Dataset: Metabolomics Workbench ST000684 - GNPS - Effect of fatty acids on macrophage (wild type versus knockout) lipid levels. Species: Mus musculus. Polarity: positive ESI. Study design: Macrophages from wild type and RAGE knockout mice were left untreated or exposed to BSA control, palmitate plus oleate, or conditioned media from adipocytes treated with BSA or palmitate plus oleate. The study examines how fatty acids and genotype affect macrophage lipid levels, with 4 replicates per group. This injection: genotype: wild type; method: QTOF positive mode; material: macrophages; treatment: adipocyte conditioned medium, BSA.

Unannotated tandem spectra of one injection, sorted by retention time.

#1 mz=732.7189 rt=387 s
over 40%: 184.0734 | 10 to 40%: 185.0766 | up to 10%: 125.0003 714.5992 730.2725

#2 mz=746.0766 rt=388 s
over 40%: 184.0738 | 10 to 40%: 185.0770 734.5660 735.5767 | up to 10%: 125.0001 186.0779 573.4863 584.5624 698.4846 736.5762

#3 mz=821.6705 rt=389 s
over 40%: 184.0729 734.5656 | 10 to 40%: 185.0761 | up to 10%: 186.0783

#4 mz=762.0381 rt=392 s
over 40%: 184.0728 | 10 to 40%: 185.0756 186.0775 | up to 10%: 86.0981 125.0004 577.5171 759.1550 760.1538

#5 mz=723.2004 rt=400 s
over 40%: 466.2750 582.5302 680.4769 | 10 to 40%: 361.2659 364.2627 466.2964 551.4982 580.5075 580.5385 583.5236

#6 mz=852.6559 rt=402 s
over 40%: 653.5513 794.6045 | 10 to 40%: 184.0745 628.5359 711.5880 751.5417 | up to 10%: 667.5516 667.5783 792.5966 795.6133

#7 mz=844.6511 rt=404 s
over 40%: 786.6003 | 10 to 40%: 184.0730 844.6490 | up to 10%: 787.6094

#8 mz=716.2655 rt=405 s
over 40%: 575.5060 | up to 10%: 184.0732 577.5099 601.5266 681.5560 699.5241

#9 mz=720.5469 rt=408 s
over 40%: 184.0726 579.5248 | 10 to 40%: 577.5184 578.5223 | up to 10%: 86.0979 124.9998 482.3599 718.2883

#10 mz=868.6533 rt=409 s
over 40%: 810.6052 | 10 to 40%: 184.0723 683.5906 | up to 10%: 685.5667 727.5682 811.6027

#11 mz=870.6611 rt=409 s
over 40%: 812.6153 870.6567 | 10 to 40%: 184.0732 | up to 10%: 813.6223

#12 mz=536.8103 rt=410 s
over 40%: 281.0500 282.0500 416.0356 504.1071 520.1378 | 10 to 40%: 147.0638 327.9639 341.0191 342.0221 415.0306

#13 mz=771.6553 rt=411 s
over 40%: 630.5430 | 10 to 40%: 184.0725 628.5361 629.5406 | up to 10%: 341.3027 342.3086 343.3105

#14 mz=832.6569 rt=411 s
over 40%: 774.6003 | 10 to 40%: 184.0720 832.6505 | up to 10%: 604.5423 745.5522

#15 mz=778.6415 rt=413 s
over 40%: 637.5560 720.5900 | 10 to 40%: 184.0726 | up to 10%: 362.2780 365.2655 388.2939 413.3046 414.3092 415.3115 593.5497

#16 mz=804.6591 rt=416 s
over 40%: 746.6059 | 10 to 40%: 184.0735 804.6536 | up to 10%: 619.5651 747.6132

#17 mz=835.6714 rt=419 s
over 40%: 835.6646 | 10 to 40%: 184.0728 | up to 10%: 494.3016 611.5437 651.5338 652.5316 734.5555 748.6105 776.5294 817.6577

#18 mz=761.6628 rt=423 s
over 40%: 184.0730 | 10 to 40%: 185.0764 | up to 10%: 124.9998 186.0780

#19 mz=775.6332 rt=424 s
over 40%: 385.2741 392.2928 775.6265 | 10 to 40%: 184.0733 635.5383 | up to 10%: 185.0779 294.3161 508.2790 732.5011 758.5475

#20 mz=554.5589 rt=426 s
over 40%: 265.2721 536.5314 | 10 to 40%: 264.2682 266.2752 518.5195 | up to 10%: 253.2703 282.2796 283.2827 506.5207 534.5244

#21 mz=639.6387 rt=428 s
over 40%: 639.6407 | 10 to 40%: 88.1128 534.5283 | up to 10%: 264.2729 312.2923 500.4581 524.4633 552.5336 604.5152 621.5950

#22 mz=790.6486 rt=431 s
over 40%: 184.0731 605.5505 | 10 to 40%: 185.0759 186.0777 | up to 10%: 788.0976

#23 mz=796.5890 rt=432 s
over 40%: 655.5661 | 10 to 40%: 184.0733

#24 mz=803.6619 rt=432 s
over 40%: 803.6588 | 10 to 40%: 184.0735 579.5348 | up to 10%: 225.0988 385.2753 386.2787 415.3231 662.5626 663.5779 785.6486

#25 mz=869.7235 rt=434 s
over 40%: 811.6680 | 10 to 40%: 184.0727 869.7203 | up to 10%: 684.6013 812.6702

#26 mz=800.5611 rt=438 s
over 40%: 184.0729 | 10 to 40%: 185.0761 782.6613 | up to 10%: 124.9999 659.5763 798.1080

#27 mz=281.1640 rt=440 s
over 40%: 149.0230 150.0271 151.0282 | 10 to 40%: 207.0899 281.1635 | up to 10%: 121.0280 122.0334 123.0340 205.0854 206.0903

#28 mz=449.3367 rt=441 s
over 40%: 59.0629 449.3366 | 10 to 40%: 419.3087 419.8123 | up to 10%: 162.9426 244.1359 264.2678 410.3029 432.3058

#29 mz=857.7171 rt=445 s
over 40%: 799.6614 | 10 to 40%: 184.0731 | up to 10%: 672.6024 716.6331

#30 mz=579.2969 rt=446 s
over 40%: 301.1410 | 10 to 40%: 579.2936

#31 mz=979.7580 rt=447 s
over 40%: 413.2665 589.4789 979.7537

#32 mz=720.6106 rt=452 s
over 40%: 184.0728 579.5356 685.5825 | 10 to 40%: 605.5519 703.5785 | up to 10%: 59.0620 269.2271 387.2859 605.5251 611.5333

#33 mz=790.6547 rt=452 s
over 40%: 790.6483 | 10 to 40%: 184.0733 605.5507 | up to 10%: 185.0757 186.0770 732.5564 772.6664

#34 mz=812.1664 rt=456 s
over 40%: 184.0726 627.5342 787.6763 788.6730 809.6512 810.6560 812.1633 | 10 to 40%: 753.5877 776.5886 777.5962

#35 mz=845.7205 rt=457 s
over 40%: 787.6680 | 10 to 40%: 184.0728 845.7201

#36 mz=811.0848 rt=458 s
over 40%: 184.0732 627.5893 751.5788 752.5833 787.6687 | 10 to 40%: 626.5830 628.5906 649.6299 750.5804 776.5989

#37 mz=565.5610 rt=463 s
over 40%: 565.5625 | 10 to 40%: 282.2788 310.3107 | up to 10%: 281.2943 299.3050 309.3245 311.2605 327.3384 547.5071 547.5687

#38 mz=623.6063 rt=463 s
over 40%: 59.0629 325.2727 339.2891 589.5198 | 10 to 40%: 565.5538 565.5802 606.5864 607.5349 | up to 10%: 573.5419 605.5822

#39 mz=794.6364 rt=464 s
over 40%: 417.3340 653.5727 | 10 to 40%: 184.0728 378.2760 389.3052 406.3061 | up to 10%: 403.3211 540.3515 736.5907 776.5981

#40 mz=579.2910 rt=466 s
over 40%: 301.1410 | 10 to 40%: 579.2914

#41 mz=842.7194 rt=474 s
over 40%: 842.7142 | 10 to 40%: 657.5762 | up to 10%: 59.0629 184.0724 586.6041 604.5970 656.5652 766.6545 784.6600 832.6594

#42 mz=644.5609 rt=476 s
over 40%: 627.5342 644.5546 | 10 to 40%: 311.2378 385.2738 609.5205 | up to 10%: 227.1783 269.2260 293.2258 329.2466 387.2885

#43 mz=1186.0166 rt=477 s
over 40%: 617.5114 1186.0183 | 10 to 40%: 591.4925

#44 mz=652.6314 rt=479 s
over 40%: 652.6253 | 10 to 40%: 634.6161 | up to 10%: 59.0630 268.2635 286.2762 304.2870 537.4990 603.5386 616.6042 635.6245

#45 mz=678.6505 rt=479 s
over 40%: 678.6516 | 10 to 40%: 59.0634 | up to 10%: 264.2754 563.5418 580.5426 602.5964 618.4864 661.4560 661.5060 661.5739

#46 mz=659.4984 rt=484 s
over 40%: 659.5054 | 10 to 40%: 624.5597 | up to 10%: 311.0402 311.2446 586.5421 594.3871 641.6229 642.4651 642.5330 642.5760

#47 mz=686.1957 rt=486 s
over 40%: 686.2007 | 10 to 40%: 391.2829 431.0832 | up to 10%: 149.0215 279.1604 341.0168 343.0159 357.0663 429.0876 430.0829

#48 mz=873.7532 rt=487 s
over 40%: 815.6974 | 10 to 40%: 184.0727 873.7511

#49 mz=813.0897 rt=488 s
over 40%: 184.0733 628.5369 | 10 to 40%: 627.5353 795.6893 | up to 10%: 208.0002 341.3040 632.6252 633.6399 650.6355 651.6415

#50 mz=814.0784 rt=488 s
over 40%: 184.0737 629.5488 673.6139 | 10 to 40%: 628.5555 | up to 10%: 185.0784 208.0005 628.5361 651.6442 652.6614 812.0764

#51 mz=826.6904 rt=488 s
over 40%: 815.7001 | 10 to 40%: 184.0730 654.6140 778.6052 816.7021 | up to 10%: 655.6177 685.6096 779.6138 808.6928

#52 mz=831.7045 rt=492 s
over 40%: 831.7079 | 10 to 40%: 651.6474 669.6573 788.5609 | up to 10%: 184.0720 632.6304 650.6414 668.6518 690.5872 773.6547

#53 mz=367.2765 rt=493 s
over 40%: 88.1132 | 10 to 40%: 89.1162 | up to 10%: 322.3061

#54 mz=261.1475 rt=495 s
over 40%: 98.9745 99.9800 139.9973 | 10 to 40%: 98.9867 140.9995 141.0108 158.9940 159.0260 177.0729 201.0545

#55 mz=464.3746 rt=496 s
over 40%: 74.0976 464.3781 | up to 10%: 88.1122 171.1391 279.1654 381.2074 425.8213 434.3351 434.3477 434.8293

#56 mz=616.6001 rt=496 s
over 40%: 616.5970 | 10 to 40%: 264.2691 581.5497 | up to 10%: 250.2545 252.2653 262.2496 313.2715 314.2705 342.3121 598.5887

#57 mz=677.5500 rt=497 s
over 40%: 677.5508 | 10 to 40%: 579.5325 | up to 10%: 355.3182 356.3156 617.1872 642.5739 659.5320 659.6332 659.6634 660.5595

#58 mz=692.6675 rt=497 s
over 40%: 414.2668 577.5184 692.6619 | 10 to 40%: 301.1417 302.1443 413.2657 675.5886 | up to 10%: 59.0622 657.5709 675.5048

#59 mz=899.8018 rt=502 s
over 40%: 899.7932 | 10 to 40%: 620.5336 621.5380 794.6862 812.6900 | up to 10%: 88.1130 301.1395 302.1418 619.5309 632.6334

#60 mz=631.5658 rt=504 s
over 40%: 264.2682 265.2715 613.6110 | 10 to 40%: 282.2787 283.2811 601.6119 | up to 10%: 252.2676 253.2712 389.3048

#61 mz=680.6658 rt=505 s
over 40%: 680.6652 | 10 to 40%: 59.0630 663.4525 | up to 10%: 264.2664 439.2043 495.2640 551.3274 604.5998 607.3887 622.6161

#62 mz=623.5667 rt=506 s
over 40%: 264.2681 605.6038 | 10 to 40%: 265.2715 587.5942 | up to 10%: 252.2685 253.2710 282.2791 283.2819 575.5925

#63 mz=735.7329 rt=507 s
over 40%: 735.7318 | 10 to 40%: 88.1128 630.6144 648.6329 | up to 10%: 184.0740 264.2674 550.4893 612.6071

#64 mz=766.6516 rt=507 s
over 40%: 625.5125 766.6581 | 10 to 40%: 119.0275 467.3682 493.3871 581.5372 | up to 10%: 577.5234 579.5291 631.6280 651.5300

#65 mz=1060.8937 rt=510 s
over 40%: 670.6089 | 10 to 40%: 1060.8892 | up to 10%: 413.2600 1000.7226

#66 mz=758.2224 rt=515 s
over 40%: 758.2215 | 10 to 40%: 281.0521 503.1072 | up to 10%: 147.0645 184.0723 221.0829 341.0172 355.0688 415.0376 429.0882

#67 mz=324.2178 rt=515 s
over 40%: 324.2180 | 10 to 40%: 149.0217 205.0867 279.1577 | up to 10%: 84.0819 86.0965 139.0151 139.0821 223.1044 264.1307

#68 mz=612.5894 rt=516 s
over 40%: 577.5498 595.5667 | 10 to 40%: 313.2732 339.2860 353.3031 612.5956 | up to 10%: 327.2866 341.2995 367.3172 577.5026

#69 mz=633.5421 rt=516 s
over 40%: 615.6176 633.5365 | 10 to 40%: 268.2979 269.3013 | up to 10%: 266.2846 267.2897 285.2984 286.3083 287.3119 393.3357

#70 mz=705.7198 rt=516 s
over 40%: 184.0734 579.3522 619.6241 687.6520 | 10 to 40%: 453.2191 564.5505 590.5343 607.5702 637.6243 647.6233

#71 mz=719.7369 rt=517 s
over 40%: 604.5338 719.7372 | 10 to 40%: 88.1117 578.5209 618.6179 632.6310 | up to 10%: 441.2896 600.6301 659.6243 701.6855

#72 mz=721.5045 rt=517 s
over 40%: 721.5035 | up to 10%: 59.0622 88.1132 184.0740 580.5397 606.5562 644.6313 704.5168 704.5955 704.6722

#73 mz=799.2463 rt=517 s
over 40%: 391.2869 392.2915 799.2512 | 10 to 40%: 149.0221 184.0743 658.5986 781.6743 | up to 10%: 614.5373 614.5740 739.4521

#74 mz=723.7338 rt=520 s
over 40%: 723.7341 | 10 to 40%: 88.1127 618.6154 706.5017 | up to 10%: 264.2665 580.3693 607.3893 625.5124 636.6272 663.4554

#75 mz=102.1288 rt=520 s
over 40%: 60.0471 102.1274 | 10 to 40%: 60.0835 | up to 10%: 57.0731 58.0676 74.0972

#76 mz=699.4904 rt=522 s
over 40%: 699.4933 | 10 to 40%: 579.5371 601.5167 | up to 10%: 120.9629 369.3398 421.2357 601.4705 626.5677 664.6405 682.6651

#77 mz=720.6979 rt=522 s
over 40%: 579.5339 605.5515 | 10 to 40%: 184.0703 619.6198 685.6583 703.6105 703.6400 | up to 10%: 59.0629 418.3454 618.6146

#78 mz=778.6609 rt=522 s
over 40%: 743.6207 778.6498 | 10 to 40%: 221.0460 473.3288 | up to 10%: 387.2853 392.2892 461.2985 593.5707 725.6055 761.6435

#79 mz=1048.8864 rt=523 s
over 40%: 658.6088 1048.8834 | 10 to 40%: 413.2614 | up to 10%: 658.6590 766.5371 766.5690

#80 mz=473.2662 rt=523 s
over 40%: 413.2657 473.2668 | 10 to 40%: 59.0626 | up to 10%: 88.1116 255.1106 301.1344 301.2435 414.2552 415.2749

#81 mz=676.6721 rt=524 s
over 40%: 417.3355 641.5837 659.5972 | 10 to 40%: 343.2983 | up to 10%: 325.2881 419.3525

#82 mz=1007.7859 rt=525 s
over 40%: 1007.7828 | 10 to 40%: 628.5419 | up to 10%: 603.5329 605.5605 617.5258 627.5329 728.4807 729.4805 862.7404 990.7841

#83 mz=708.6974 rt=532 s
over 40%: 708.6933 | 10 to 40%: 59.0630 632.6284 | up to 10%: 264.2668 614.6144 650.6402 672.6168 706.4342

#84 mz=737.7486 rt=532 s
over 40%: 737.7476 | 10 to 40%: 88.1131 632.6299 650.6415 | up to 10%: 264.2676 282.2793 614.6166 702.5740 720.5255 735.3911

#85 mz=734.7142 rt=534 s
over 40%: 184.0727 633.6368 734.7159 | 10 to 40%: 549.4834 615.6160 635.6394 | up to 10%: 549.5101 617.6320 632.6271 635.6670

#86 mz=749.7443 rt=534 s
over 40%: 433.3519 632.6322 | 10 to 40%: 264.2660 432.3531 650.6430 | up to 10%: 364.2644 386.2626 614.6520 641.5626 731.5912

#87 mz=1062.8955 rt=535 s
over 40%: 672.6248 1062.9091 | 10 to 40%: 413.2645

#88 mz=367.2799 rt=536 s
over 40%: 88.1129 | 10 to 40%: 89.1162 | up to 10%: 322.3103

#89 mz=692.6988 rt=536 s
over 40%: 577.5181 692.7034 | 10 to 40%: 59.0623 413.2689 414.2703 | up to 10%: 301.1407 302.1431 634.6469 675.5003 675.6888

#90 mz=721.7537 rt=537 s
over 40%: 721.7528 | 10 to 40%: 88.1129 397.2748 634.6534 686.6207 | up to 10%: 59.0635 422.3681 580.5337 606.5569 704.6261

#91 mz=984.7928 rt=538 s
over 40%: 984.7990 | 10 to 40%: 577.5172 605.5507 | up to 10%: 282.2804 310.3082 380.2578 408.2876 579.5393 672.6400

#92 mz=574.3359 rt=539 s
over 40%: 149.0231 205.0848 279.1589 | up to 10%: 296.1840 574.3376

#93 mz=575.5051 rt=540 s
over 40%: 575.5007 | 10 to 40%: 149.0233 279.1599 280.1634 | up to 10%: 150.0268 205.0860 206.0886 237.2193 297.1885

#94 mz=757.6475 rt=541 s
over 40%: 757.6501 | up to 10%: 59.0629 552.5028 613.8792 613.9068 675.6315 675.6631 698.4994 699.5049 699.5729

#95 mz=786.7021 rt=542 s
over 40%: 786.6940 | 10 to 40%: 184.0727 | up to 10%: 88.1132 207.9950 579.5225 601.5172 617.2985 699.6143 769.5446 784.1155

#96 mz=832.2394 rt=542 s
over 40%: 832.2390 | 10 to 40%: 355.0694 | up to 10%: 221.0833 281.0501 341.0148 415.0348 429.0873 503.1092 577.1276 691.6553

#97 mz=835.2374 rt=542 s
over 40%: 835.2388 | up to 10%: 281.0491 283.0504 355.0714 356.0723 357.0659 358.0710 652.5912 776.5887 818.7068

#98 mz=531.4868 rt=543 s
over 40%: 531.4886 | up to 10%: 58.0706 88.1138 123.1176 458.3976 473.3222 494.9543 495.4504 496.4893 513.4955

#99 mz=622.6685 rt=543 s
over 40%: 268.2993 604.6357 | 10 to 40%: 286.3097 354.3731 | up to 10%: 282.3149 311.2947 338.3401 605.6235

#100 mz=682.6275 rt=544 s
over 40%: 647.5906 665.4610 682.6376 | 10 to 40%: 553.3395 567.5530 609.4033 623.6539 | up to 10%: 59.0636 664.6202 664.6761

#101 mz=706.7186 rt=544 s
over 40%: 689.7158 706.7202 | 10 to 40%: 184.0720 385.3442 | up to 10%: 59.0622 591.5414 629.5408 671.6266 671.6725 689.6633

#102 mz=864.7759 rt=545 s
over 40%: 573.4877 575.5037 829.7280 | 10 to 40%: 547.4719 549.4887 577.5159 847.7360 | up to 10%: 591.5089 601.5170 679.5583

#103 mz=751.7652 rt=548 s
over 40%: 88.1134 751.7541 | 10 to 40%: 361.2703 610.5302 646.6492 | up to 10%: 59.0616 89.1154 388.2950 392.2933 716.7171

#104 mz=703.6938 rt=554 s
over 40%: 703.6952 | 10 to 40%: 184.0730 | up to 10%: 255.2126 344.2671 559.4537 685.5488 685.6842

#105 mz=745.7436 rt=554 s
over 40%: 745.7361 | 10 to 40%: 88.1131 | up to 10%: 88.0770 184.0737 604.5357 630.5582 641.6293 680.6298 685.6437 686.6454

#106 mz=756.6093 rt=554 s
over 40%: 756.6068 | 10 to 40%: 337.2409 696.5835 | up to 10%: 397.2935 416.3082 636.5318 697.4866

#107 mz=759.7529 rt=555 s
over 40%: 102.1288 184.0738 640.6237 | 10 to 40%: 102.0915 337.2441 605.5485 640.6516 658.6522 696.5903 699.5800

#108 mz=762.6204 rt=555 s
over 40%: 680.6199 762.6222 | 10 to 40%: 577.5140 | up to 10%: 184.0721 491.4064 519.4422 547.4733 702.6014

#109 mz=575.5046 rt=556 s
over 40%: 575.5026 | 10 to 40%: 149.0232 279.1589 280.1629 | up to 10%: 150.0269 205.0857 206.0889 237.2227 265.2541 297.1866

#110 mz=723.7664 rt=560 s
over 40%: 723.7703 | 10 to 40%: 88.1132 663.4531 | up to 10%: 551.3339 607.3924 608.5638 625.5211 636.6677 688.6351 706.4913

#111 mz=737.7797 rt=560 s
over 40%: 702.5770 | 10 to 40%: 102.1296 179.0007 431.2836 432.2859 552.5043 579.5356 684.5696 720.5883 720.7107

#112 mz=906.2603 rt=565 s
over 40%: 906.2563 | 10 to 40%: 355.0697 429.0891 | up to 10%: 207.0308 221.0843 281.0526 295.1033 341.0179 503.1080 889.2160

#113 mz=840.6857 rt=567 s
over 40%: 840.6833 | 10 to 40%: 655.5610 | up to 10%: 197.0797 549.4872 551.4985 763.4980 775.5394 793.5501 795.6354 823.7201

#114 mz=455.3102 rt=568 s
over 40%: 414.2722 455.3156 | 10 to 40%: 197.0782 | up to 10%: 191.0682 221.1148 251.1257 302.1431 397.2743 413.2713 437.3031

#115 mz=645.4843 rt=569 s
over 40%: 645.4905 | 10 to 40%: 197.0815 | up to 10%: 237.1127 535.3743 543.4974 551.4268 563.4247 613.4669 627.4897 643.3934

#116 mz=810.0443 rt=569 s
over 40%: 537.4840 625.5165 792.6796 | 10 to 40%: 184.0732 207.9964 537.5317 551.4978 553.5137 630.6329 759.5923

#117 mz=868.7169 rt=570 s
over 40%: 868.7153 | 10 to 40%: 551.5046 577.5170 683.5961 | up to 10%: 74.0969 549.4939 579.5262 833.7643 851.7397 851.7784

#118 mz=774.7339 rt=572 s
over 40%: 520.5043 774.7280 | up to 10%: 184.0715 282.2819 300.2919 518.4935 536.5013 538.5130 715.4479 731.4991
